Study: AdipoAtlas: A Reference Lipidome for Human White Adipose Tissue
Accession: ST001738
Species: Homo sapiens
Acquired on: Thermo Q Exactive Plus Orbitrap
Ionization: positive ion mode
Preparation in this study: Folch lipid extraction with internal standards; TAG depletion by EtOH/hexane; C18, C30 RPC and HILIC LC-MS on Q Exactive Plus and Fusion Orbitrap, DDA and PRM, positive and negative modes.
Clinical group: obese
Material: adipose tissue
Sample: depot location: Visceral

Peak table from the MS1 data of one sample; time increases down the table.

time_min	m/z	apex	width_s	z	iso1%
1.45	178.109	9.7e5	12	-	-
1.45	190.109	7.9e5	4	-	-
1.45	155.129	7.1e5	3	-	-
1.45	152.118	6.8e5	5	-	-
1.45	194.140	6.3e5	13	-	-
1.45	177.114	6.3e5	14	-	-
1.45	179.129	6.3e5	9	-	-
1.45	204.125	5.5e5	3	-	-
1.45	165.077	4.9e5	3	-	-
1.45	217.120	4.8e5	12	-	-
1.45	208.156	4.2e5	4	-	-
1.45	154.098	4.2e5	7	-	-
1.45	175.098	4.0e5	16	-	-
1.45	181.108	4.0e5	6	-	-
1.45	169.108	3.8e5	6	-	-
1.45	158.093	3.8e5	16	-	-
1.45	152.082	3.5e5	24	-	-
1.45	154.134	3.4e5	4	-	-
1.45	416.286	2.9e5	11	-	-
1.45	196.156	2.8e5	18	-	-
1.45	280.186	2.6e5	11	3	78
1.45	156.077	2.3e5	16	-	-
1.45	164.118	2.3e5	10	-	-
1.45	166.098	2.2e5	13	-	-
1.45	483.879	2.1e5	10	-	-
1.45	206.104	2.1e5	17	-	-
1.45	168.113	2.0e5	22	-	-
1.45	166.134	1.9e5	3	-	-
1.46	962.721	7.8e5	14	-	-
1.46	964.737	5.2e5	13	1	58
1.46	490.322	4.4e5	13	-	-
1.46	722.999	4.2e5	26	-	-
1.46	266.165	3.6e5	12	-	-
1.46	809.580	1.9e5	12	-	-
1.46	419.775	3.4e5	7	-	-
1.46	214.095	3.3e5	9	-	-
1.46	205.091	2.6e5	12	-	-
1.47	469.863	2.1e5	13	-	-
1.48	246.207	2.0e6	36	1	16
1.48	183.138	7.2e5	5	-	-
1.48	448.337	5.3e5	12	2	54
1.48	934.690	3.2e5	15	1	59
1.48	455.345	2.8e5	15	-	-
1.48	458.322	2.8e5	11	-	-
1.48	356.228	2.2e5	5	-	-
1.49	512.343	2.2e6	18	2	50
1.49	526.293	9.7e5	14	-	-
1.49	794.570	8.6e5	15	-	-
1.49	544.304	3.4e5	7	-	-
1.49	171.102	3.3e5	4	-	-
1.49	773.043	2.4e5	25	-	-
1.50	441.330	1.4e6	15	1	20
1.50	256.264	4.0e5	46	-	-
1.51	936.706	5.0e5	13	-	-
1.51	246.243	4.1e5	15	-	-
1.51	592.354	2.9e5	11	-	-
1.51	811.596	2.1e5	13	-	-
1.52	766.538	1.2e6	15	-	-
1.52	484.348	6.6e5	15	2	52
1.52	374.239	3.9e5	13	-	-
1.52	772.541	2.6e5	25	-	-
1.52	198.149	5.7e5	6	-	-
1.52	216.159	4.8e5	7	-	-
1.52	214.085	4.2e5	17	-	-
1.52	382.244	2.2e5	5	-	-
1.53	163.098	1.6e6	8	-	-
1.53	470.834	8.7e5	13	-	-
1.53	770.570	5.5e5	15	1	66
1.53	203.139	3.0e5	16	-	-
1.53	772.586	2.2e5	15	1	57
1.54	768.555	3.5e5	15	-	-
1.55	522.261	2.1e5	20	-	-
1.55	803.591	2.0e5	11	-	-
1.55	562.889	2.0e5	15	-	-
1.56	502.293	5.0e5	16	1	34
1.57	434.322	4.9e5	12	2	37
1.57	241.105	3.9e5	8	-	-
1.57	504.309	3.3e5	14	-	-
1.57	546.344	3.2e5	17	-	-
1.57	171.065	3.1e5	10	-	-
1.58	219.123	8.3e5	7	-	-
1.58	236.149	3.7e5	5	-	-
1.58	214.095	3.6e5	10	-	-
1.58	216.125	2.2e5	5	-	-
1.58	769.558	2.1e5	14	-	-
1.59	358.201	9.4e5	13	1	28
1.59	521.257	8.0e5	22	-	-
1.59	627.535	7.7e5	20	1	46
1.59	744.510	6.2e5	27	2	73
1.59	744.555	5.6e5	13	1	47
1.59	284.099	5.0e5	12	-	-
1.59	603.535	3.3e5	11	-	-
1.59	887.565	3.2e5	19	-	-
1.59	471.336	3.2e5	10	-	-
1.59	534.348	2.7e5	10	-	-
1.59	520.304	2.3e5	9	-	-
1.59	151.075	2.2e5	10	-	-
1.59	922.631	2.1e5	13	-	-
1.59	193.109	2.0e5	6	-	-
1.59	211.133	8.7e5	8	-	-
1.59	742.538	8.0e5	13	1	48
1.59	171.102	3.1e5	4	-	-
1.59	625.519	2.8e5	12	1	46
1.59	351.200	2.5e5	24	-	-
1.60	167.093	5.7e5	12	-	-
1.61	470.333	2.0e6	14	-	-
1.61	517.305	1.5e6	21	1	20
1.61	201.112	3.1e5	14	-	-
1.61	788.581	2.8e5	13	1	56
1.61	505.892	2.5e5	12	-	-
1.61	787.568	2.3e5	14	-	-
1.61	577.520	2.3e5	11	-	-
1.62	185.117	5.2e5	6	-	-
1.62	548.874	3.8e5	15	-	-
1.62	905.595	3.3e5	18	1	35
1.62	427.314	3.0e5	10	-	-
1.62	213.149	2.6e5	11	-	-
1.63	323.472	2.9e5	8	-	-
1.63	214.001	2.7e5	6	-	-
1.63	795.056	2.3e5	20	-	-
1.63	315.615	2.3e5	6	-	-
1.64	786.565	4.3e5	11	-	-
1.64	760.549	3.9e5	8	1	54
1.64	214.085	3.1e5	5	-	-
1.64	745.514	2.2e5	24	-	-
1.64	546.846	2.1e5	13	-	-
1.65	165.051	1.3e6	22	-	-
1.65	463.343	1.2e6	13	2	51
1.65	350.196	1.2e6	25	-	-
1.65	904.591	5.8e5	20	-	-
1.65	415.254	4.7e5	10	-	-
1.65	505.390	4.5e5	12	-	-
1.65	759.028	3.4e5	33	-	-
1.65	491.374	3.1e5	12	-	-
1.65	430.961	3.0e5	8	-	-
1.65	171.102	3.0e5	2	-	-
1.65	214.039	2.8e5	5	-	-
1.65	520.377	2.6e5	12	2	59
1.65	255.028	2.5e5	5	-	-
1.65	902.575	2.2e5	24	-	-
1.65	196.028	2.0e5	4	-	-
1.65	427.816	2.0e5	12	-	-
1.65	888.568	2.0e5	19	-	-
1.65	339.289	2.0e5	11	-	-
1.65	437.236	1.3e6	12	1	23
1.65	152.057	7.3e5	15	-	-
1.65	278.186	7.0e5	8	-	-
1.65	548.372	5.9e5	16	1	25
1.65	453.210	4.9e5	10	1	24
1.65	470.351	4.2e5	12	2	53
1.65	218.212	3.9e5	15	-	-
1.65	204.125	3.5e5	5	-	-
1.65	480.335	3.0e5	11	2	59
1.65	499.837	2.3e5	16	-	-
1.65	464.346	2.0e5	13	-	-
1.66	330.250	4.9e5	12	-	-
1.67	446.260	3.4e5	27	-	-
1.67	555.364	1.9e5	9	-	-
1.68	278.687	2.6e5	9	-	-
1.68	320.243	2.3e5	6	-	-
1.69	171.102	3.5e5	3	-	-
1.69	181.086	2.6e5	9	-	-
1.69	562.388	2.5e5	16	-	-
1.69	245.096	1.9e5	15	-	-
1.69	163.083	1.9e5	9	-	-
1.70	199.097	4.2e5	9	-	-
1.70	535.360	2.8e5	18	-	-
1.70	184.133	2.7e5	6	-	-
1.71	270.218	7.6e5	12	-	-
1.71	214.085	3.7e5	16	-	-
1.71	506.863	3.5e5	13	-	-
1.71	301.126	2.9e5	7	-	-
1.71	227.212	2.8e5	13	-	-
1.71	244.227	2.5e5	18	-	-
1.72	199.133	2.8e5	15	-	-
1.72	418.265	3.1e5	13	-	-
1.72	290.189	2.2e5	6	-	-
1.73	493.293	3.9e5	9	-	-
1.73	527.905	3.3e5	12	-	-
1.73	767.527	3.3e5	22	-	-
1.73	185.065	2.3e5	10	-	-
1.73	477.359	2.1e5	13	2	76
1.74	167.093	4.0e5	8	-	-
1.74	284.295	2.5e5	57	-	-
1.74	434.780	2.2e5	24	-	-
1.75	506.362	6.0e5	12	-	-
1.75	511.304	5.3e5	11	1	33
1.76	200.005	1.9e6	119	-	-
1.76	169.086	1.6e6	8	1	12
1.76	202.000	7.4e5	104	-	-
1.76	766.523	7.2e5	21	2	87
1.76	568.859	2.6e5	11	-	-
1.76	166.052	2.2e5	38	-	-
1.76	817.571	2.0e5	22	-	-
1.77	492.346	1.6e6	12	2	58
1.77	534.357	1.6e6	16	2	59
1.77	780.539	5.6e5	17	2	87
1.77	485.858	5.4e5	12	-	-
1.77	527.403	4.9e5	12	-	-
1.77	367.208	4.7e5	13	-	-
